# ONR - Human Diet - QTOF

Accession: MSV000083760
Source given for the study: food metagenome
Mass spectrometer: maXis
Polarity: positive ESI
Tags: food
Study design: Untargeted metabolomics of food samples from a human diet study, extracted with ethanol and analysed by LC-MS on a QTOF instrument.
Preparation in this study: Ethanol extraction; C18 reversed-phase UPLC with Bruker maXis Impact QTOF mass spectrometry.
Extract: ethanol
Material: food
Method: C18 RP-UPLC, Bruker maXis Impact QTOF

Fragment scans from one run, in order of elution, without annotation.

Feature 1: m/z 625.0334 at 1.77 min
623.0316	18
622.0287	100
558.0164	4
541.0101	2
540.0059	12
477.9905	4
475.9942	3
455.9873	2
415.9733	2
413.9773	2
393.9714	3
351.9598	1
331.9552	1

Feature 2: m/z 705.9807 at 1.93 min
705.9821	34
685.9711	6
645.0123	15
644.0098	100
602.0218	20
135.0007	4

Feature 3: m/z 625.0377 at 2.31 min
623.0319	18
622.0287	100
558.0170	3
541.0082	2
540.0054	11
477.9891	4
475.9940	2
455.9885	2
415.9725	1
413.9771	2
393.9720	2
331.9551	1

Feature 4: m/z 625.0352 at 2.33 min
623.0316	18
622.0287	100
558.0168	4
541.0105	2
540.0058	12
477.9898	4
475.9935	3
455.9875	2
415.9727	2
413.9768	2
393.9703	3
351.9599	1
331.9536	2

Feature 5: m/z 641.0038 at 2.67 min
603.0344	16
602.0206	100
582.0197	13

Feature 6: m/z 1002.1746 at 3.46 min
644.0110	26
382.1569	18
381.1523	100
135.0026	5

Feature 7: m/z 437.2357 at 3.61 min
437.2355	100
435.2233	3
159.0732	1
88.0396	1
84.0826	1

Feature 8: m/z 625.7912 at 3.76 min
624.0335	17
623.0312	100
622.0289	56
559.0178	3
558.0177	3
542.0087	1
541.0079	9
540.0050	10
535.7603	1
478.9897	4
477.9904	5
476.9998	2
475.9948	3
456.9930	1
455.9847	3
416.9738	1
415.9717	2
413.9771	3
395.9682	1
394.9723	1
393.9709	4
351.9622	2
331.9553	3
329.9579	2
311.9469	1
291.9399	1
290.9280	1
289.9436	1
287.9485	1
269.9372	1
247.9298	1

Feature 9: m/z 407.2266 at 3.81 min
407.2247	100
215.1402	8
197.1252	5
128.0645	5
120.0804	12
94.0654	4

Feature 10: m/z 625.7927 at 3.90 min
624.0320	18
623.0310	100
622.0281	54
559.0211	3
558.0169	4
542.0136	2
541.0082	10
540.0065	10
478.9890	3
477.9895	5
476.9969	1
475.9966	3
456.9911	1
455.9870	2
416.9723	1
415.9730	2
413.9767	3
395.9662	1
394.9732	1
393.9735	4
373.9623	1
351.9601	2
331.9537	2
290.9319	1
289.9423	1
274.9313	1
125.9927	1

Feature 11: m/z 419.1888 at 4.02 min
419.1873	100
371.1082	5
188.0710	13
187.1462	7
175.1460	5
140.9176	5

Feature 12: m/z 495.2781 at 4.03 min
495.2777	100
493.2621	15
166.0865	4

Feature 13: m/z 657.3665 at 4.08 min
657.3660	100
627.2755	7
626.7692	4
86.0975	5

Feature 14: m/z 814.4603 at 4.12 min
814.4579	100
812.4415	3
796.4567	3
757.4400	3
756.4410	7
755.5268	2
755.4426	31
754.4365	74
753.4168	2
752.4136	2
652.4034	4
636.4011	1
635.4039	2
634.3906	8
594.3981	2
593.3861	8
592.3826	15
591.3653	2
577.3348	1
576.3848	2
576.3503	2
575.3853	5
574.3739	23
572.3700	1
546.3416	1
545.3509	4
435.2793	3
274.2236	1
256.2139	2
255.2124	5
165.0963	1

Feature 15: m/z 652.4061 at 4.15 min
652.4066	91
635.3915	5
634.3950	4
627.7960	4
622.0383	4
594.3946	8
593.3889	42
592.3831	100
574.3806	4
537.7664	3
491.3629	5
490.3509	9
473.3524	7
472.3446	12
431.3354	16
430.3306	36
413.3286	12
412.3239	40
394.3098	4
384.2983	4
383.2953	17
274.2250	5
273.2194	28
255.2120	10
189.1282	3
161.1331	4
161.0965	8
147.0783	6

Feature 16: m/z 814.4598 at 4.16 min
814.4593	100
797.4504	2
796.4449	3
757.4365	4
756.4471	13
755.4404	37
754.4366	91
653.4273	2
652.4080	5
635.4020	4
634.3933	19
595.3956	2
594.3965	3
593.3885	11
592.3851	23
577.3381	2
576.3770	5
575.3737	7
574.3745	20
546.3475	4
545.3505	9
436.2827	3
435.2755	11
273.2267	3
257.2318	2
256.2155	2
255.2115	8
178.1224	3
164.1072	2
145.0498	3
120.0807	2

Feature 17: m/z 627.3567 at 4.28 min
627.3539	25
625.0374	23
624.0330	100
623.0300	4
542.0047	8
479.9904	2
478.9906	3
477.9914	4
332.9577	2
269.9340	3

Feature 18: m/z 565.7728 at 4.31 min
565.7709	20
556.7666	9
536.7609	22
536.2628	63
535.7584	100
527.7544	6
527.2599	29
526.7581	35
520.7725	6
512.7513	7
512.2436	7
458.2099	8
457.7069	12
457.2065	43
221.1006	6
184.0728	13
161.1356	7
135.0041	7
121.0643	8
85.0247	6
70.0655	6

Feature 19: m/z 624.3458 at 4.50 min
622.0287	100
558.0153	3
541.0106	2
540.0054	12
477.9893	4
475.9950	2
455.9873	2
415.9724	1
413.9789	2
393.9713	2
331.9541	1

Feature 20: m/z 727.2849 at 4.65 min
695.2576	26
678.2452	10
677.2534	8
660.2321	9
659.2357	12
506.1955	13
423.1822	9
409.1628	7
405.1668	7
392.1550	13
391.1470	33
381.1645	9
355.1314	10
306.1144	19
305.1124	89
302.1027	10
288.1067	16
287.1025	100
269.1006	8
259.1071	7
241.0974	9
232.0976	7
220.0940	6
218.0814	13
136.0388	6

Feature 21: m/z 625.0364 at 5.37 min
623.0314	18
622.0288	100
558.0184	4
541.0095	2
540.0059	11
477.9886	4
475.9945	2
455.9877	2
415.9731	1
413.9776	2
393.9710	2
331.9547	1

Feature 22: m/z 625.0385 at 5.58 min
623.0314	18
622.0290	100
558.0167	3
541.0081	1
540.0062	10
477.9895	4
475.9935	2
455.9875	2
415.9736	1
413.9762	1
393.9713	2
331.9545	1

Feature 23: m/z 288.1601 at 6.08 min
288.1595	29
161.0583	10
138.0923	27
136.0478	4
135.0436	100

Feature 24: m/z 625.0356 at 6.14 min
623.0313	17
622.0287	100
558.0170	4
541.0076	1
540.0059	11
477.9893	4
475.9933	3
455.9880	2
415.9726	1
413.9769	1
393.9707	2
331.9550	1

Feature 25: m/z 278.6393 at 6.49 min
258.0407	8
245.1052	6
240.1004	14
239.0958	9
223.0931	5
222.0166	5
216.9801	11
198.9685	12
192.9553	14
185.0776	9
184.0739	100
181.0259	27
180.9582	23
175.0276	6
166.0634	15
162.9472	21
154.9429	16
151.0157	5
139.0299	6
136.9314	19
131.0023	6
128.9838	6
124.9999	85
118.9203	15
112.9907	17
110.9761	22
104.1071	25
98.9834	12
95.0843	6
93.0689	7
86.0974	38

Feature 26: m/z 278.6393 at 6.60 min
240.0984	33
228.9746	14
210.9676	11
208.0046	9
198.9679	60
192.9567	10
184.0739	100
180.9586	44
166.0640	19
162.9476	44
158.0403	13
154.9417	20
150.0370	12
149.0109	17
139.0300	12
136.9309	56
131.0016	25
128.9858	9
124.9991	64
119.0870	9
118.9244	16
112.9904	45
104.1077	63
98.9837	18
86.0976	24
79.0557	9

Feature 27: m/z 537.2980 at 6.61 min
482.2347	19
481.2335	100
450.9240	3
335.2550	5
262.9235	4
167.0428	3
146.9801	23
104.1070	23

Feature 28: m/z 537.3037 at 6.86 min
537.3035	100
502.3245	1
483.2510	10
337.2744	2
335.1905	1
317.1780	1
277.1388	1
259.0758	1
203.0511	2
185.0439	1
184.0734	3
163.0175	1
159.0007	1
156.0355	1
146.9814	2
104.1078	3

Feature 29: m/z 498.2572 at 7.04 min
498.2537	33
496.3432	14
478.3277	5
456.2167	4
455.2144	8
438.2092	11
437.2052	77
313.2694	9
216.9828	7
185.9907	6
185.0776	6
184.0735	100
167.9799	32
124.9391	6
104.1064	11

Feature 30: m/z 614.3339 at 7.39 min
614.3343	100
611.2585	6
135.0027	9
105.0698	8
